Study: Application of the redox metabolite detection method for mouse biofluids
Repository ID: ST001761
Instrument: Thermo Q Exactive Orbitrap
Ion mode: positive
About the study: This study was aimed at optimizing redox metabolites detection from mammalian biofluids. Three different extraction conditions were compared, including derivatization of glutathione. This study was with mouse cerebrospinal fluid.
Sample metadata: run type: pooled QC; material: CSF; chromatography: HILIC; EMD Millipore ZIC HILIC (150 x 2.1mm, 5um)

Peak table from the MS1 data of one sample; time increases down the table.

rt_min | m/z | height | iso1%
6.40 | 384.978 | 7.1e4 | -
6.40 | 162.112 | 4.3e4 | -
6.40 | 186.944 | 4.2e4 | -
6.40 | 449.293 | 2.6e4 | -
6.40 | 115.075 | 2.4e4 | -
6.40 | 128.071 | 2.3e4 | -
6.40 | 326.146 | 1.9e4 | -
6.42 | 256.092 | 7.5e4 | -
6.42 | 134.118 | 4.2e4 | -
6.42 | 129.018 | 4.1e4 | -
6.42 | 143.040 | 3.4e4 | -
6.42 | 211.996 | 2.4e4 | -
6.42 | 285.200 | 2.3e4 | -
6.42 | 200.201 | 2.3e4 | -
6.42 | 203.143 | 2.1e4 | -
6.42 | 270.279 | 1.8e4 | -
6.42 | 205.082 | 1.7e4 | -
6.45 | 172.966 | 2.7e4 | -
6.45 | 277.237 | 2.4e4 | -
6.45 | 490.400 | 2.3e4 | -
6.45 | 279.180 | 1.9e4 | -
6.45 | 254.985 | 1.9e4 | -
6.47 | 199.063 | 3.1e4 | -
6.47 | 280.162 | 2.8e4 | -
6.47 | 268.190 | 2.3e4 | -
6.47 | 194.102 | 2.3e4 | -
6.47 | 74.060 | 2.1e4 | -
6.47 | 213.185 | 1.9e4 | -
6.50 | 138.055 | 9.8e4 | -
6.50 | 538.004 | 3.2e4 | -
6.50 | 448.349 | 2.8e4 | -
6.50 | 122.060 | 2.1e4 | -
6.50 | 251.070 | 2.1e4 | -
6.50 | 189.148 | 1.9e4 | -
6.50 | 215.164 | 1.9e4 | -
6.50 | 242.284 | 1.9e4 | -
6.50 | 141.139 | 1.9e4 | -
6.52 | 139.018 | 8.2e4 | -
6.52 | 208.191 | 3.8e4 | -
6.52 | 169.086 | 2.7e4 | -
6.52 | 226.097 | 2.6e4 | -
6.55 | 266.074 | 9.0e4 | -
6.55 | 135.080 | 4.0e4 | -
6.55 | 270.315 | 2.7e4 | -
6.55 | 111.055 | 2.6e4 | -
6.55 | 188.129 | 2.5e4 | -
6.55 | 174.112 | 2.1e4 | -
6.55 | 415.098 | 2.1e4 | -
6.55 | 600.467 | 2.0e4 | -
6.55 | 346.310 | 2.0e4 | -
6.55 | 601.522 | 1.8e4 | -
6.55 | 127.112 | 1.8e4 | -
6.57 | 465.376 | 7.2e4 | -
6.57 | 155.154 | 4.8e4 | -
6.57 | 487.178 | 3.2e4 | -
6.57 | 354.123 | 2.8e4 | -
6.57 | 278.268 | 2.5e4 | -
6.57 | 550.217 | 2.4e4 | -
6.57 | 230.175 | 2.3e4 | -
6.57 | 191.179 | 2.2e4 | -
6.57 | 158.045 | 2.1e4 | -
6.57 | 278.247 | 2.1e4 | -
6.57 | 243.965 | 2.1e4 | -
6.57 | 170.117 | 2.0e4 | -
6.57 | 319.283 | 2.0e4 | -
6.57 | 184.108 | 2.0e4 | -
6.57 | 234.149 | 1.9e4 | -
6.60 | 445.119 | 2.8e4 | -
6.60 | 418.949 | 2.3e4 | -
6.60 | 125.037 | 1.8e4 | -
6.62 | 180.110 | 2.9e4 | -
6.62 | 217.107 | 2.5e4 | -
6.62 | 183.138 | 2.1e4 | -
6.65 | 142.086 | 2.5e4 | -
6.65 | 193.002 | 1.7e4 | -
6.67 | 224.113 | 1.1e5 | -
6.67 | 245.160 | 6.2e4 | -
6.67 | 222.097 | 5.0e4 | -
6.67 | 144.987 | 4.7e4 | -
6.67 | 387.103 | 3.5e4 | -
6.67 | 232.081 | 3.3e4 | -
6.67 | 214.071 | 2.7e4 | -
6.67 | 372.318 | 2.4e4 | -
6.67 | 238.180 | 2.2e4 | -
6.67 | 321.093 | 2.0e4 | -
6.70 | 246.094 | 4.4e4 | -
6.70 | 471.105 | 2.1e4 | -
6.70 | 122.096 | 2.1e4 | -
6.70 | 160.024 | 1.9e4 | -
6.72 | 175.112 | 2.7e4 | -
6.72 | 195.061 | 2.7e4 | -
6.72 | 245.076 | 2.3e4 | -
6.72 | 205.118 | 2.1e4 | -
6.72 | 128.034 | 2.0e4 | -
6.72 | 268.190 | 1.8e4 | -
6.72 | 296.981 | 1.8e4 | -
6.75 | 157.061 | 9.7e4 | -
6.75 | 340.971 | 6.4e4 | -
6.75 | 665.014 | 3.4e4 | -
6.75 | 822.752 | 2.6e4 | -
